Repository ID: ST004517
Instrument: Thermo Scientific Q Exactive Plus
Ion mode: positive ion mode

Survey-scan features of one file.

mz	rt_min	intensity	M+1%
381.3109	10.49	7.0e5	-
513.8136	10.49	6.2e5	47
529.9810	10.49	5.7e5	91
514.0644	10.49	5.5e5	-
609.3275	10.50	7.9e5	36
546.8445	10.52	3.5e6	72
542.5879	10.52	3.1e6	-
546.5936	10.52	3.0e6	63
532.3321	10.52	2.9e6	55
534.0747	10.52	2.8e6	35
533.8238	10.52	2.8e6	68
542.3369	10.52	2.8e6	67
532.5830	10.52	2.6e6	-
551.6023	10.52	2.0e6	-
497.7842	10.52	1.3e6	40
488.7693	10.52	1.3e6	-
728.4556	10.52	1.1e6	93
528.0757	10.52	1.1e6	54
524.0701	10.52	1.1e6	-
528.3266	10.52	1.1e6	-
523.8196	10.52	1.1e6	64
519.8139	10.52	1.1e6	19
515.5567	10.52	9.7e5	-
519.5629	10.52	9.5e5	60
515.3059	10.52	9.0e5	74
538.8327	10.52	9.0e5	-
533.0847	10.52	7.1e5	-
703.7649	10.52	6.7e5	119
482.2286	10.52	5.4e5	31
538.3312	10.53	3.5e6	37
538.0805	10.53	3.0e6	67
526.2853	10.53	1.2e6	58
543.0892	10.53	8.8e5	-
536.9918	10.53	7.9e5	-
418.2067	10.53	7.3e5	-
561.6829	10.54	2.4e6	88
556.0075	10.54	8.6e5	14
544.6561	10.54	6.2e5	79
543.5894	10.56	2.7e6	-
543.3385	10.56	2.6e6	67
